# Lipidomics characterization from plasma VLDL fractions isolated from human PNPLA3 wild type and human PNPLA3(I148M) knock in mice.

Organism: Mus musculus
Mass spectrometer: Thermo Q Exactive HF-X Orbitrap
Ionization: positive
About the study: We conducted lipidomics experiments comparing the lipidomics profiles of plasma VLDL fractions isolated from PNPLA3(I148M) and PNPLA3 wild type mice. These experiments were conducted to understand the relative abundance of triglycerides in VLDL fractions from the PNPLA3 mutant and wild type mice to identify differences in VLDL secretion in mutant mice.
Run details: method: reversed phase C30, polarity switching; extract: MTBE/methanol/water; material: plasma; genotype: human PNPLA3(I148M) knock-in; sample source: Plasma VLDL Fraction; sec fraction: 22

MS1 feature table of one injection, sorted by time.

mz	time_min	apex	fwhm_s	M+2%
619.597	22.73	2.7e5	76	-
272.970	22.73	2.6e5	110	-
420.332	22.73	2.6e5	21	-
211.097	22.73	2.3e5	25	-
1182.185	22.73	2.2e5	23	-
222.171	22.73	2.2e5	11	-
327.008	22.73	2.2e5	13	-
360.181	22.73	2.1e5	6	-
240.171	22.73	2.1e5	46	-
542.427	22.73	2.0e5	83	-
589.604	22.73	1.9e5	10	-
1014.998	22.73	1.9e5	7	-
1044.031	22.73	1.8e5	59	-
437.361	22.75	4.6e5	65	-
265.091	22.75	4.3e5	51	-
261.242	22.75	3.9e5	10	-
658.652	22.75	3.7e5	5	-
307.249	22.75	3.7e5	31	-
332.149	22.75	3.4e5	14	-
294.155	22.75	3.0e5	17	-
549.538	22.75	2.8e5	210	-
408.332	22.75	2.5e5	111	-
702.690	22.75	2.3e5	5	-
343.154	22.75	2.2e5	6	-
453.325	22.75	2.2e5	39	-
217.120	22.75	2.1e5	44	-
241.202	22.75	2.0e5	106	-
277.202	22.75	1.9e5	20	-
327.202	22.75	1.7e5	6	-
302.234	22.75	1.7e5	14	-
201.164	22.76	5.5e5	5	-
304.249	22.76	5.3e5	279	-
278.269	22.76	5.0e5	10	-
217.195	22.76	4.8e5	6	-
261.258	22.76	4.5e5	5	-
354.337	22.76	4.3e5	10	-
258.230	22.76	4.3e5	4	-
719.650	22.76	4.1e5	10	-
271.227	22.76	3.9e5	28	-
313.288	22.76	3.7e5	5	-
509.475	22.76	3.6e5	10	-
205.195	22.76	3.5e5	5	-
381.150	22.76	3.2e5	199	-
537.506	22.76	3.0e5	30	-
285.257	22.76	2.8e5	4	-
481.444	22.76	2.6e5	7	-
384.347	22.76	2.4e5	18	-
329.245	22.76	2.3e5	8	-
577.513	22.76	2.1e5	14	-
309.153	22.76	2.1e5	5	-
291.254	22.76	2.1e5	36	-
313.996	22.76	1.9e5	26	-
420.347	22.76	1.7e5	8	-
254.161	22.76	1.6e5	12	-
1019.953	22.78	5.7e5	6	-
203.139	22.78	4.4e5	15	-
209.154	22.78	4.1e5	22	-
245.226	22.78	3.3e5	4	-
549.482	22.78	3.0e5	53	-
703.691	22.78	2.9e5	4	-
255.218	22.78	2.9e5	56	-
279.158	22.78	2.9e5	26	-
221.226	22.78	2.7e5	4	-
299.273	22.78	2.5e5	4	-
207.211	22.78	2.5e5	4	-
565.537	22.78	2.3e5	34	-
321.264	22.78	2.1e5	24	-
211.144	22.78	1.9e5	6	-
593.569	22.78	1.9e5	10	-
261.196	22.78	1.8e5	34	-
526.502	22.78	1.7e5	4	-
470.396	22.78	1.5e5	9	-
304.184	22.78	1.5e5	6	-
231.094	22.79	4.7e5	10	-
987.912	22.79	3.8e5	8	-
244.166	22.79	3.5e5	242	-
371.316	22.79	3.2e5	8	-
319.284	22.79	3.2e5	79	-
638.628	22.79	3.1e5	24	-
637.625	22.79	2.9e5	44	-
475.394	22.79	2.8e5	83	-
306.300	22.79	2.5e5	8	-
582.564	22.79	2.3e5	9	-
535.503	22.79	2.1e5	17	-
1072.063	22.79	2.1e5	31	-
466.405	22.79	1.9e5	4	-
201.076	22.79	1.8e5	6	-
440.385	22.79	1.5e5	8	-
336.311	22.81	5.1e5	47	-
277.128	22.81	4.9e5	19	-
227.212	22.81	4.1e5	44	-
713.656	22.81	3.6e5	48	-
338.217	22.81	3.4e5	9	-
288.253	22.81	3.2e5	152	-
219.086	22.81	3.1e5	15	-
235.130	22.81	2.5e5	64	-
533.541	22.81	2.4e5	241	-
371.102	22.81	2.2e5	13	-
214.180	22.81	2.1e5	21	-
621.601	22.81	2.0e5	19	-
571.462	22.81	1.8e5	16	-
446.342	22.81	1.8e5	14	-
368.316	22.81	1.6e5	12	-
231.159	22.82	5.5e5	17	-
246.128	22.82	4.9e5	292	-
565.557	22.82	3.6e5	10	-
452.358	22.82	2.1e5	15	-
494.477	22.82	1.9e5	20	-
210.099	22.82	1.8e5	52	-
894.850	22.84	4.4e5	7	-
268.140	22.84	1.8e5	10	-
1012.927	22.85	2.2e5	3	-
946.881	22.86	3.9e5	6	-
895.811	22.86	3.5e5	4	-
1022.104	22.86	3.4e5	125	-
246.120	22.86	2.0e5	23	-
1100.094	22.86	1.9e5	26	-
757.791	22.86	1.9e5	17	-
966.042	22.88	3.5e5	121	-
1040.046	22.88	1.9e5	8	-
778.784	22.88	1.9e5	6	-
499.404	22.88	1.6e5	9	-
337.234	22.88	1.5e5	11	-
992.903	22.89	5.0e5	7	-
875.756	22.89	2.7e5	79	-
263.082	22.89	2.3e5	123	-
561.572	22.89	1.8e5	14	-
275.147	22.89	1.7e5	10	-
204.160	22.89	1.6e5	12	-
565.537	22.91	1.5e5	19	-
518.260	22.91	1.5e5	34	-
904.871	22.91	1.3e5	4	-
765.720	22.92	2.6e5	143	-
209.165	22.92	1.8e5	22	-
909.978	22.92	1.7e5	19	-
729.760	22.92	1.7e5	22	-
740.579	22.92	1.7e5	5	-
407.335	22.92	1.6e5	8	-
372.280	22.92	1.5e5	16	-
205.075	22.92	1.5e5	10	-
304.121	22.92	1.4e5	7	-
361.033	22.92	1.3e5	4	-
254.094	22.94	5.7e5	219	-
227.100	22.94	3.5e5	150	-
444.324	22.94	2.5e5	124	-
540.448	22.94	2.3e5	145	-
1182.184	22.94	1.9e5	20	-
876.760	22.94	1.6e5	6	-
323.183	22.94	1.6e5	9	-
369.298	22.94	1.6e5	4	-
383.367	22.95	4.5e5	7	-
879.858	22.95	2.2e5	4	-
293.209	22.95	1.3e5	4	-
258.156	22.97	2.0e5	13	-
329.005	22.97	1.5e5	29	-
204.124	22.98	1.7e5	26	-
257.136	22.98	1.4e5	7	-
642.619	23.00	3.9e5	5	-
878.855	23.00	2.7e5	10	-
748.525	23.00	2.7e5	150	-
466.377	23.00	1.9e5	16	-
1013.997	23.01	2.1e5	33	-
277.202	23.01	1.7e5	11	-
339.178	23.01	1.6e5	15	-
859.762	23.03	2.1e5	32	-
283.187	23.03	1.6e5	9	-
621.601	23.03	1.5e5	7	-
240.153	23.03	1.4e5	6	-
293.197	23.03	1.3e5	5	-
227.187	23.04	2.2e5	14	-
329.157	23.04	1.5e5	6	-
1012.017	23.06	1.7e5	4	-
740.702	23.06	1.7e5	15	-
829.849	23.06	1.4e5	7	-
852.839	23.07	2.5e5	5	-
725.688	23.07	2.4e5	105	-
522.509	23.07	2.1e5	25	-
787.689	23.07	2.0e5	8	-
222.135	23.07	1.5e5	7	-
212.139	23.07	1.4e5	16	-
365.155	23.09	2.0e5	19	-
373.183	23.09	1.9e5	43	-
390.298	23.10	2.8e5	145	-
970.917	23.10	2.6e5	4	-
923.841	23.10	2.0e5	5	-
722.722	23.10	1.8e5	7	-
1056.043	23.10	1.7e5	19	-
343.246	23.10	1.5e5	16	-
341.194	23.10	1.2e5	6	-
279.106	23.12	4.1e5	216	-
262.050	23.12	2.3e5	70	-
245.136	23.12	1.8e5	47	-
321.264	23.12	1.7e5	31	-
295.151	23.12	1.6e5	29	-
337.160	23.12	1.4e5	17	-
210.099	23.13	2.3e5	140	-
241.070	23.13	2.1e5	100	-
577.513	23.13	1.6e5	14	-
420.332	23.13	1.4e5	8	-
350.266	23.15	4.3e5	146	-
356.285	23.15	2.1e5	33	-
1068.078	23.15	2.0e5	27	-
251.125	23.15	1.8e5	22	-
293.172	23.15	1.7e5	5	-
267.143	23.15	1.6e5	17	-
757.694	23.15	1.5e5	16	-
771.673	23.16	1.6e5	12	-
268.140	23.16	1.5e5	18	-
220.106	23.18	2.1e5	86	-
577.569	23.18	2.0e5	13	-
291.254	23.18	1.8e5	30	-
897.825	23.19	4.0e5	7	-
938.010	23.19	3.1e5	146	-
309.130	23.19	2.5e5	151	-
942.885	23.19	2.2e5	5	-
240.145	23.19	1.9e5	12	-
524.368	23.19	1.9e5	12	-
757.792	23.19	1.7e5	27	-
1128.124	23.19	1.7e5	11	-
255.145	23.19	1.7e5	25	-
281.172	23.19	1.6e5	6	-
335.219	23.19	1.4e5	4	-
948.897	23.21	3.0e5	12	-
301.126	23.21	1.9e5	31	-
212.176	23.21	1.8e5	34	-
773.787	23.21	1.7e5	9	-
283.187	23.21	1.6e5	11	-
279.158	23.21	1.6e5	22	-
213.171	23.21	1.4e5	14	-
963.908	23.22	5.1e5	43	-
323.183	23.22	1.8e5	10	-
224.150	23.22	1.5e5	12	-
360.324	23.22	1.3e5	10	-
739.705	23.24	1.9e5	6	-
384.347	23.24	1.8e5	14	-
549.482	23.24	1.7e5	11	-
573.901	23.25	3.4e5	4	-
908.974	23.28	2.6e5	145	-
251.125	23.28	1.3e5	4	-
369.351	23.30	4.4e5	11	-
988.927	23.30	2.2e5	9	-
372.280	23.30	1.9e5	8	-
1013.997	23.31	1.9e5	25	-
255.218	23.31	1.6e5	21	-
209.165	23.31	1.4e5	11	-
1012.016	23.31	1.3e5	11	-
225.207	23.31	1.2e5	7	-
325.198	23.33	2.4e5	35	-
430.364	23.33	2.1e5	71	-
990.866	23.33	1.8e5	47	-
365.192	23.33	1.7e5	23	-
335.978	23.33	1.5e5	23	-
249.133	23.33	1.4e5	4	-
329.157	23.33	1.2e5	4	-
965.039	23.34	4.5e5	147	-
726.611	23.34	3.1e5	138	-
1077.162	23.34	2.3e5	118	-
593.589	23.34	2.3e5	5	-
286.238	23.34	2.2e5	46	-
871.809	23.34	2.1e5	5	-
922.881	23.34	2.1e5	6	-
477.478	23.34	1.9e5	21	-
261.066	23.34	1.7e5	9	-
561.572	23.34	1.7e5	7	-
257.136	23.34	1.6e5	8	-
1040.047	23.34	1.5e5	20	-
310.112	23.36	1.7e5	12	-
442.330	23.36	1.3e5	12	-
658.511	23.37	1.9e5	21	-
214.180	23.37	1.6e5	9	-
215.139	23.37	1.4e5	5	-
876.760	23.37	1.3e5	6	-
335.219	23.39	1.8e5	10	-
432.238	23.39	1.8e5	81	-
341.193	23.39	1.3e5	12	-
340.332	23.40	2.0e5	59	-
268.140	23.40	2.0e5	14	-
337.160	23.40	1.7e5	7	-
272.186	23.40	1.6e5	22	-
1007.864	23.42	4.3e5	145	-
962.912	23.42	3.1e5	11	-
743.678	23.42	2.2e5	89	-
341.157	23.42	1.8e5	30	-
1182.184	23.42	1.8e5	22	-
694.690	23.42	1.7e5	51	-
1071.940	23.42	1.6e5	9	-
906.885	23.43	2.1e5	11	-
210.085	23.43	1.9e5	19	-
278.160	23.43	1.8e5	81	-
212.159	23.43	1.5e5	6	-
266.173	23.45	3.2e5	147	-
271.176	23.45	1.8e5	9	-
739.704	23.45	1.6e5	16	-
1072.063	23.46	2.4e5	87	-
288.130	23.46	1.7e5	15	-
1105.193	23.46	1.6e5	9	-
281.234	23.46	1.5e5	8	-
421.352	23.47	2.5e5	145	-
740.702	23.47	2.0e5	26	-
337.234	23.47	2.0e5	91	-
432.281	23.47	1.9e5	32	-
293.209	23.47	1.7e5	17	-
973.937	23.47	1.7e5	5	-
1078.166	23.47	1.5e5	15	-
729.760	23.47	1.4e5	5	-
329.245	23.47	1.2e5	13	-
278.269	23.49	1.8e5	28	-
440.314	23.49	1.1e5	5	-
791.690	23.50	1.9e5	127	-
252.109	23.50	1.5e5	11	-
283.187	23.52	2.4e5	22	-
311.183	23.52	1.7e5	11	-
309.153	23.52	1.7e5	18	-
293.172	23.52	1.6e5	11	-
225.207	23.52	1.4e5	7	-
343.235	23.52	1.3e5	8	-
207.149	23.54	1.8e5	20	-
327.178	23.54	1.8e5	19	-
786.685	23.55	5.8e5	138	-
249.156	23.55	2.0e5	24	-
277.202	23.55	1.5e5	20	-
209.165	23.55	1.5e5	11	-
343.224	23.56	1.9e5	61	-
229.105	23.56	1.6e5	13	-
518.260	23.56	1.5e5	3	-
798.721	23.56	1.4e5	12	-
354.285	23.56	1.3e5	10	-
295.151	23.56	1.3e5	9	-
361.034	23.56	1.3e5	5	-
453.398	23.58	1.7e5	33	-
537.506	23.58	1.6e5	17	-
730.660	23.58	1.4e5	5	-
275.147	23.61	2.0e5	8	-
1128.125	23.61	1.7e5	12	-
496.385	23.61	1.6e5	6	-
373.183	23.61	1.6e5	8	-
270.156	23.61	1.6e5	10	-
469.393	23.61	1.5e5	19	-
264.181	23.61	1.5e5	10	-
252.145	23.61	1.4e5	9	-
392.288	23.61	1.4e5	10	-
222.135	23.63	2.0e5	38	-
258.156	23.63	1.8e5	37	-
384.347	23.63	1.8e5	18	-
577.570	23.63	1.8e5	39	-
419.315	23.63	1.7e5	25	-
263.187	23.63	1.5e5	10	-
251.125	23.63	1.4e5	19	-
440.385	23.63	1.3e5	7	-
407.335	23.63	1.2e5	3	-
369.351	23.64	5.3e5	9	-
1098.089	23.64	4.4e5	181	-
751.633	23.64	2.5e5	144	-
936.896	23.64	2.4e5	6	-
452.358	23.64	2.0e5	78	-
524.367	23.64	1.9e5	16	-
571.462	23.64	1.8e5	18	-
249.133	23.64	1.7e5	26	-
329.005	23.64	1.3e5	7	-
270.142	23.65	2.5e5	149	-
271.176	23.65	2.0e5	20	-
686.655	23.65	1.9e5	29	-
605.600	23.65	1.8e5	17	-
420.332	23.65	1.4e5	7	-
1035.080	23.65	1.4e5	7	-
385.293	23.67	2.4e5	44	-
214.217	23.67	1.8e5	18	-
1044.031	23.67	1.8e5	8	-
343.246	23.67	1.7e5	22	-
701.729	23.67	1.7e5	8	-
257.114	23.67	1.5e5	6	-
268.140	23.68	1.7e5	20	-
267.144	23.68	1.7e5	46	-
801.818	23.68	1.6e5	23	-
535.503	23.68	1.5e5	17	-
281.233	23.68	1.5e5	6	-
722.721	23.68	1.4e5	10	-
565.537	23.70	1.8e5	14	-
561.572	23.71	1.8e5	52	-
329.157	23.71	1.6e5	14	-
341.193	23.71	1.5e5	8	-
744.674	23.73	2.4e5	36	-
254.161	23.73	1.6e5	63	-
1014.999	23.73	1.5e5	9	-
775.694	23.73	1.3e5	7	-
240.153	23.74	1.7e5	7	-
339.139	23.76	4.8e5	205	-
685.436	23.76	3.2e5	146	-
1155.156	23.76	2.5e5	181	-
477.478	23.76	2.3e5	17	-
739.704	23.76	1.7e5	8	-
381.340	23.76	1.5e5	11	-
1049.133	23.77	3.4e5	80	-
320.256	23.77	2.1e5	68	-
407.334	23.77	1.8e5	7	-
212.176	23.77	1.7e5	30	-
806.816	23.77	1.4e5	4	-
365.155	23.79	1.8e5	10	-
295.151	23.79	1.6e5	12	-
269.065	23.80	3.9e5	152	-
